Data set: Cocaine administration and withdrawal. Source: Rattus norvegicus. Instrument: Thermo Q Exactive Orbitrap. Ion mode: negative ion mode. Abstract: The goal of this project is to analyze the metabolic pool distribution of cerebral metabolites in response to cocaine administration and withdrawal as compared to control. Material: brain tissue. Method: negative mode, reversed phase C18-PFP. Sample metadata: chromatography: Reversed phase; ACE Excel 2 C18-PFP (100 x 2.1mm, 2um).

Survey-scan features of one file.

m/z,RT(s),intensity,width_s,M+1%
525.8,39,2.9e4,3,-
291.1,39,2.8e4,2,-
684.8,39,2.8e4,2,-
516.8,39,2.6e4,6,-
776.1,39,2.5e4,2,-
596.0,39,2.5e4,4,-
602.0,39,2.5e4,3,-
619.1,39,2.5e4,2,-
430.0,39,2.5e4,3,-
556.3,39,2.4e4,5,-
523.8,39,2.4e4,2,-
723.7,39,2.4e4,2,-
835.4,39,2.4e4,3,-
422.0,39,2.3e4,6,-
891.7,39,2.3e4,3,-
473.9,39,2.2e4,2,-
893.8,39,2.2e4,3,-
393.0,39,2.2e4,4,-
630.0,39,2.2e4,2,65
466.1,39,2.2e4,3,-
993.0,39,2.2e4,3,-
792.7,39,2.2e4,4,-
919.5,39,2.1e4,5,-
765.8,39,2.1e4,4,-
625.8,39,2.1e4,2,-
664.8,39,2.0e4,3,-
706.7,39,2.0e4,3,-
873.9,39,2.0e4,4,-
779.6,39,2.0e4,3,-
456.8,39,2.0e4,4,-
594.9,39,2.0e4,3,-
822.7,39,2.0e4,3,-
579.8,39,2.0e4,4,-
761.9,39,2.0e4,4,-
527.9,39,2.0e4,4,-
203.0,39,1.9e4,4,-
796.0,39,1.9e4,3,-
392.0,39,1.9e4,6,-
588.7,39,1.9e4,3,-
492.8,39,1.9e4,3,-
690.9,39,1.9e4,3,-
760.9,39,1.8e4,4,-
486.9,39,1.8e4,5,-
896.1,39,1.8e4,7,-
771.2,39,1.7e4,3,-
495.0,39,1.7e4,4,-
608.0,39,1.7e4,4,-
459.0,39,1.7e4,4,-
529.8,39,1.6e4,4,-
455.8,39,1.6e4,5,-
729.9,39,1.6e4,5,-
433.0,39,1.6e4,4,-
418.9,39,1.5e4,4,-
537.0,39,1.5e4,5,-
910.7,39,1.5e4,5,-
918.8,39,1.5e4,6,-
731.9,39,1.5e4,6,-
559.8,39,1.5e4,2,-
586.1,39,1.4e4,6,-
570.8,39,1.4e4,4,-
943.7,39,1.3e4,6,-
710.9,39,1.3e4,7,-
875.9,39,1.1e4,4,-
443.0,40,3.4e4,3,-
310.1,40,3.4e4,3,-
208.1,40,3.3e4,3,-
431.8,40,3.1e4,2,-
709.0,40,3.1e4,3,50
734.9,40,2.9e4,2,-
303.3,40,2.9e4,4,-
860.1,40,2.8e4,4,83
774.3,40,2.7e4,2,-
406.0,40,2.7e4,3,-
991.0,40,2.7e4,3,-
159.0,40,2.6e4,5,-
538.8,40,2.6e4,4,-
906.8,40,2.6e4,4,-
960.9,40,2.6e4,3,-
927.0,40,2.6e4,4,-
435.0,40,2.6e4,3,-
757.2,40,2.6e4,3,-
488.9,40,2.5e4,3,-
815.7,40,2.5e4,4,-
853.2,40,2.5e4,4,-
275.1,40,2.4e4,4,-
644.9,40,2.4e4,4,-
656.0,40,2.3e4,4,-
935.8,40,2.3e4,4,91
637.0,40,2.2e4,5,-
583.9,40,2.2e4,4,-
370.0,40,2.2e4,4,-
654.0,40,2.2e4,5,-
832.3,40,2.1e4,2,-
557.1,40,2.1e4,4,-
679.7,40,2.1e4,4,-
816.7,40,2.1e4,4,-
867.9,40,2.1e4,4,-
827.8,40,2.1e4,4,76
568.1,40,2.1e4,5,-
733.8,40,2.1e4,2,-
572.1,40,2.0e4,4,-
825.5,40,2.0e4,2,-
713.9,40,1.9e4,3,-
207.1,40,1.9e4,3,-
479.1,40,1.8e4,3,-
981.8,40,1.8e4,6,-
239.0,40,1.8e4,2,-
725.9,40,1.8e4,2,-
593.9,40,1.8e4,3,-
810.8,40,1.7e4,3,-
798.8,40,1.7e4,5,-
418.0,40,1.7e4,2,-
226.0,40,1.6e4,4,-
675.9,40,1.6e4,4,-
839.3,40,1.6e4,4,-
591.9,40,1.5e4,5,-
991.6,40,1.5e4,3,-
984.0,40,1.5e4,4,-
452.8,40,1.5e4,3,-
669.2,40,1.5e4,3,-
461.8,40,1.4e4,3,-
884.0,40,1.3e4,3,-
577.3,40,1.3e4,5,-
554.9,40,1.2e4,4,-
397.9,40,3.7e4,3,-
847.3,40,3.5e4,2,-
751.9,40,3.4e4,4,-
364.2,40,3.4e4,4,-
123.0,40,3.3e4,2,-
285.0,40,3.3e4,3,-
339.9,40,3.2e4,3,-
742.6,40,3.1e4,3,-
438.8,40,2.6e4,3,-
614.8,40,2.4e4,4,-
905.5,40,2.4e4,5,-
598.8,40,2.3e4,4,-
933.9,40,2.3e4,2,-
520.9,40,2.3e4,4,-
926.0,40,2.2e4,4,-
891.1,40,2.1e4,2,-
217.0,40,2.1e4,6,-
531.9,40,2.1e4,5,-
881.8,40,2.1e4,5,71
422.8,40,2.1e4,4,-
103.0,40,2.1e4,3,-
975.6,40,2.0e4,2,-
972.3,40,2.0e4,4,-
820.2,40,1.9e4,3,-
793.6,40,1.9e4,3,-
407.8,40,1.9e4,2,-
647.9,40,1.8e4,3,-
727.0,40,1.7e4,5,-
696.7,40,1.7e4,2,-
629.0,40,1.6e4,6,-
414.9,40,1.6e4,4,-
712.8,40,1.5e4,3,-
582.9,40,1.5e4,3,-
809.7,40,1.5e4,2,-
225.1,40,1.5e4,2,-
115.1,40,1.4e4,3,-
411.1,40,3.7e4,2,-
321.1,40,3.7e4,2,-
218.9,40,3.0e4,2,-
855.7,40,2.6e4,4,-
270.0,40,2.5e4,2,-
622.9,40,2.5e4,4,-
410.0,40,2.3e4,4,-
754.3,40,2.3e4,3,-
116.2,40,2.2e4,2,-
999.6,40,2.2e4,2,-
153.1,40,2.2e4,2,-
620.9,40,2.1e4,3,-
369.0,40,2.1e4,4,-
269.0,40,2.1e4,4,-
963.5,40,2.0e4,3,-
948.9,40,2.0e4,4,-
223.1,40,1.9e4,4,-
396.2,40,1.9e4,2,-
433.9,40,1.7e4,4,-
760.0,40,1.7e4,2,-
231.1,40,1.6e4,2,-
163.2,40,1.4e4,2,-
253.1,40,1.3e4,2,-
870.0,40,1.3e4,4,-
350.2,41,3.6e4,3,-
151.1,41,3.3e4,2,-
222.1,41,3.2e4,4,-
125.1,41,3.0e4,4,-
175.1,41,2.6e4,2,-
228.2,41,2.3e4,2,-
277.0,41,2.0e4,2,-
408.8,41,2.0e4,2,-
338.4,41,1.7e4,2,-
148.2,41,1.5e4,3,-
170.3,41,1.3e4,2,-
690.3,41,1.2e4,2,-
584.7,41,3.3e4,2,-
232.1,41,2.4e4,3,-
866.0,41,2.4e4,2,-
916.7,41,2.0e4,2,-
470.3,41,1.9e4,4,-
265.1,41,1.8e4,1,-
590.9,41,1.8e4,5,-
545.5,41,1.7e4,4,-
423.9,41,1.5e4,3,-
955.9,41,1.3e4,2,-
706.2,41,1.2e4,1,-
450.9,41,1.2e4,1,-
243.1,41,1.0e4,2,-
575.0,41,6.4e3,3,-
540.2,42,3.6e4,2,-
752.9,42,3.5e4,1,-
920.6,42,3.5e4,1,-
363.1,42,3.4e4,2,-
205.0,42,3.2e4,2,-
544.0,42,2.8e4,1,-
578.8,42,2.7e4,4,-
736.7,42,2.4e4,5,-
569.0,42,2.4e4,4,-
923.3,42,2.3e4,4,-
883.0,42,1.5e4,4,-
211.1,42,9.9e3,2,-
850.3,42,7.8e3,2,-
844.0,42,3.5e4,1,-
883.7,42,2.9e4,2,-
866.8,42,2.3e4,3,-
192.1,42,1.1e4,2,-
877.2,42,9.5e3,2,-
857.4,42,6.6e3,2,-
98.0,42,5.9e3,2,-
669.9,42,3.8e4,2,-
671.1,42,3.1e4,3,-
531.0,42,2.9e4,2,-
676.7,42,2.2e4,3,29
872.7,42,2.1e4,3,-
726.1,42,7.9e3,2,-
221.1,43,3.7e4,4,-
322.0,43,2.6e4,3,-
701.8,43,2.0e4,2,-
704.9,43,1.8e4,3,-
247.1,43,1.4e4,2,-
671.7,43,1.3e4,2,-
859.8,43,1.0e4,2,-
696.3,43,8.7e3,3,-
697.7,43,7.5e3,3,-
901.1,43,6.6e3,3,-
142.1,43,5.9e3,5,-
688.9,43,1.5e4,4,-
685.9,43,9.7e3,2,52
722.0,43,9.3e3,2,-
881.2,43,6.7e3,2,-
954.2,43,6.5e3,2,-
437.9,43,6.2e3,2,-
805.9,43,5.8e3,2,-
110.0,43,5.6e3,2,-
280.9,44,3.0e4,4,14
439.1,44,1.8e4,2,-
561.7,44,1.6e4,2,-
176.1,44,8.9e3,2,-
707.1,44,7.5e3,4,-
729.1,44,6.8e3,2,-
206.1,44,6.7e3,3,-
529.3,44,6.4e3,2,-
562.0,44,1.7e4,5,-
423.1,44,1.3e4,5,-
858.9,44,6.0e3,3,-
386.9,44,3.2e4,3,-
658.1,44,3.1e4,6,35
845.8,44,1.5e4,3,-
386.3,44,6.1e3,3,-
394.1,44,5.6e3,3,-
485.1,45,1.7e4,3,-
159.1,45,1.1e4,2,-
100.1,45,6.9e3,3,-
318.2,45,5.7e3,4,-
225.2,46,2.9e4,3,23
365.1,46,2.4e4,4,34
419.9,46,1.6e4,2,-
233.2,46,1.4e4,4,19
372.1,46,9.6e3,3,-
160.1,46,9.0e3,3,-
478.9,46,8.4e3,2,-
421.1,46,7.7e3,2,-
527.0,46,7.4e3,1,-
448.2,46,6.1e3,4,-
594.6,46,5.9e3,3,16
165.1,46,5.9e3,2,-
275.1,46,5.8e3,3,-
278.2,47,1.8e4,3,-
144.1,47,1.7e4,3,-
531.9,47,1.7e4,2,-
274.2,47,8.8e3,3,-
649.1,47,7.7e3,2,35
529.1,47,7.4e3,4,38
464.2,47,6.8e3,2,-
398.1,47,5.8e3,2,-
313.1,47,5.6e3,2,-
251.1,47,1.3e4,2,-
351.1,47,1.0e4,2,-
648.0,47,8.1e3,2,-
545.3,47,6.4e3,4,-
230.2,47,5.4e3,4,-
756.7,48,3.7e4,3,21
239.2,48,1.3e4,4,26
299.1,48,1.2e4,3,-
216.2,48,7.2e3,3,-
262.1,48,7.6e3,2,-
425.1,48,3.2e4,2,-
549.0,48,2.5e4,2,47
335.2,48,2.2e4,2,18
601.2,48,2.0e4,4,30
424.4,48,1.6e4,3,-
839.1,48,1.0e4,2,56
443.0,48,9.7e3,5,-
845.1,48,8.5e3,2,-
281.1,48,8.3e3,3,-
691.2,48,6.6e3,3,37
563.0,48,5.7e3,2,35
892.9,49,3.1e4,2,37
181.1,49,1.4e4,2,-
705.2,49,7.3e3,1,-
201.1,49,6.7e3,3,-
950.4,49,6.7e3,2,41
85.1,49,5.6e3,4,-
446.2,49,5.5e3,2,-
321.1,49,7.5e3,2,-
564.7,49,7.4e3,2,-
770.1,50,1.6e4,2,30
196.1,50,1.5e4,2,-
292.2,50,1.0e4,3,25
334.2,50,6.8e3,3,-
700.2,50,5.9e3,2,69
197.1,50,2.6e4,2,12
236.1,50,1.6e4,2,-
325.2,50,1.2e4,2,22
647.0,51,1.4e4,2,24
932.2,51,1.1e4,2,40
215.1,51,1.0e4,2,-
206.1,51,7.8e3,3,-
125.0,51,6.5e3,2,12
359.2,51,2.0e4,2,25
820.1,51,1.0e4,3,43
845.1,51,8.7e3,2,-
781.9,51,7.0e3,2,-
970.2,51,5.8e3,2,45
763.2,52,2.0e4,7,27
839.2,52,1.3e4,4,37
276.1,52,7.1e3,3,-
208.1,52,1.8e4,4,16
874.0,52,1.6e4,2,34
605.0,52,1.6e4,2,29
587.1,52,1.2e4,2,29
710.9,52,8.9e3,2,29
332.2,52,7.7e3,2,-
687.1,52,6.1e3,2,26
387.0,52,2.3e4,2,23
382.1,52,1.3e4,2,-
262.1,52,1.1e4,2,-
455.9,52,7.3e3,3,-
245.2,52,6.2e3,3,-
172.1,53,8.3e3,3,-
178.1,53,5.8e3,4,-
318.1,54,1.0e4,2,-
831.1,54,8.0e3,3,47
260.2,54,6.2e3,2,-
540.2,55,1.3e4,2,18
668.1,55,1.0e4,3,-
545.2,55,9.7e3,2,-
222.1,55,9.6e3,2,26
199.1,55,8.9e3,4,-
333.2,55,8.6e3,2,-
612.1,56,3.1e4,2,25
346.2,56,1.1e4,2,32
228.1,56,6.7e3,2,-
647.0,56,6.5e3,2,34
604.5,56,5.7e3,3,-
334.1,56,5.5e3,2,-
265.1,56,3.3e4,2,18
867.1,56,1.9e4,3,41
309.2,56,1.0e4,2,-
294.1,56,7.1e3,3,-
462.1,56,6.0e3,2,-
263.0,57,1.1e4,2,-
357.1,57,9.7e3,2,-
275.2,57,6.4e3,2,30
949.1,57,1.0e4,2,50
441.2,57,6.4e3,5,35
480.0,57,5.9e3,2,-
589.1,58,1.6e4,2,-
167.0,58,1.6e4,3,-
502.0,58,1.3e4,2,-
205.1,58,1.3e4,3,-
187.1,58,1.1e4,2,-
542.3,58,8.2e3,2,32
971.2,58,7.8e3,2,-
833.0,58,6.8e3,3,51
316.2,58,6.1e3,2,-
372.1,59,2.4e4,2,17
245.2,59,1.9e4,2,15
243.1,59,1.8e4,2,-
